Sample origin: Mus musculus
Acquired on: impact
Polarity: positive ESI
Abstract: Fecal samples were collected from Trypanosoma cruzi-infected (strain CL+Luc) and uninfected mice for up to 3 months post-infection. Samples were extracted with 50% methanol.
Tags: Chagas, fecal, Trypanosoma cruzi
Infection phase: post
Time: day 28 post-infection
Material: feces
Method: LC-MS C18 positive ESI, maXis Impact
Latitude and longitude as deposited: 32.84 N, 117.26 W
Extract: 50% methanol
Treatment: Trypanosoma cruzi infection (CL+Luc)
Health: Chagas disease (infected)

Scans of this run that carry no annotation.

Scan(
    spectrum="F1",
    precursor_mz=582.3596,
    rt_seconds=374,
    mz=np.array([146.0637, 147.0668, 174.0582, 175.0618, 192.0688, 193.0716, 245.1561, 355.2649, 356.2686]),
    RelativeIntensity=np.array([99, 11, 64, 7, 100, 12, 5, 71, 19])
)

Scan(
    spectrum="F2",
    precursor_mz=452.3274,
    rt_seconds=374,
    mz=np.array([86.1005, 104.1106, 125.0044, 131.0883, 135.1216, 147.1214, 149.1001, 181.0278, 184.0762, 240.1034, 320.2945, 357.2812, 358.2864, 450.2610]),
    RelativeIntensity=np.array([27, 57, 44, 6, 6, 7, 8, 33, 100, 23, 14, 14, 7, 6])
)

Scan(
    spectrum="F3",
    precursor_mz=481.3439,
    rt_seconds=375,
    mz=np.array([149.0997, 151.0793, 161.1366, 184.0763, 189.1292, 191.1106, 199.1536, 203.1464, 306.2816, 307.2840, 308.2893, 397.2704, 398.2794, 479.2839]),
    RelativeIntensity=np.array([23, 7, 6, 21, 12, 10, 6, 6, 100, 44, 9, 14, 6, 9])
)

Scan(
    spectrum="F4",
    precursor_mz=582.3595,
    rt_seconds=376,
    mz=np.array([146.0638, 147.0671, 174.0584, 175.0616, 192.0689, 193.0725, 245.1560, 355.2655, 356.2687]),
    RelativeIntensity=np.array([100, 11, 67, 7, 90, 11, 5, 71, 19])
)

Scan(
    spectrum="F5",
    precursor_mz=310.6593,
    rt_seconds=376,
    mz=np.array([123.0476, 145.1044, 159.1211, 186.0257, 204.0345, 220.0315, 222.0473, 230.0139, 238.0408, 240.0573, 248.0255, 266.0364, 267.0415, 284.0454]),
    RelativeIntensity=np.array([100, 10, 11, 11, 9, 21, 14, 16, 28, 20, 35, 77, 10, 12])
)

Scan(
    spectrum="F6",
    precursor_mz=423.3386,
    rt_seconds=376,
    mz=np.array([93.0747, 107.0898, 121.1049, 123.0473, 137.0601, 147.1216, 149.0997, 149.1381, 150.1040, 189.1304, 201.1326, 203.1469]),
    RelativeIntensity=np.array([5, 5, 9, 9, 6, 6, 100, 6, 17, 14, 7, 12])
)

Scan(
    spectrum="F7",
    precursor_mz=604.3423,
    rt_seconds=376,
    mz=np.array([146.0640, 174.0584, 192.0694, 214.0510, 215.0540, 355.2655, 356.2702, 413.2671, 414.2707]),
    RelativeIntensity=np.array([6, 6, 10, 100, 13, 13, 6, 37, 11])
)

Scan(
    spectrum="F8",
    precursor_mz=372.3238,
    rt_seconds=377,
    mz=np.array([85.0332, 95.0911, 107.0898, 109.1033, 133.1059, 135.1203, 144.1056, 147.1197, 161.1361, 215.1815, 247.1708, 313.2401, 355.2669, 357.2827]),
    RelativeIntensity=np.array([100, 8, 9, 7, 7, 10, 22, 8, 14, 6, 6, 17, 9, 15])
)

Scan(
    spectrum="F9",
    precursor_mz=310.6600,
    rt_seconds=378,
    mz=np.array([105.0744, 123.0478, 147.1204, 186.0266, 202.0202, 204.0367, 220.0313, 222.0475, 230.0152, 238.0412, 240.0576, 248.0257, 266.0372, 267.0385]),
    RelativeIntensity=np.array([12, 41, 12, 15, 18, 16, 24, 21, 22, 44, 23, 51, 100, 11])
)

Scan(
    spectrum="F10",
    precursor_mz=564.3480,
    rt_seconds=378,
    mz=np.array([146.0639, 147.0675, 174.0582, 192.0684, 193.0706, 199.1504, 241.1980, 247.1718, 319.2444, 337.2519, 355.2662, 356.2692, 561.3439, 562.3342]),
    RelativeIntensity=np.array([90, 8, 47, 62, 7, 6, 4, 6, 5, 5, 100, 25, 6, 5])
)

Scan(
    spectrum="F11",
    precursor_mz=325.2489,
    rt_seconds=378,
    mz=np.array([93.0737, 95.0900, 107.0904, 121.1062, 153.0950, 155.1109, 195.1422, 196.1466, 209.1574, 223.1731, 251.2429, 279.2355, 280.2361, 307.2296]),
    RelativeIntensity=np.array([10, 9, 11, 11, 33, 25, 32, 10, 11, 10, 13, 100, 20, 55])
)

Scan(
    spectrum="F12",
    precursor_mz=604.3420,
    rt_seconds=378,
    mz=np.array([146.0642, 192.0687, 214.0508, 215.0536, 355.2683, 356.2692, 413.2683, 414.2746, 431.2815]),
    RelativeIntensity=np.array([5, 7, 100, 13, 10, 4, 40, 10, 5])
)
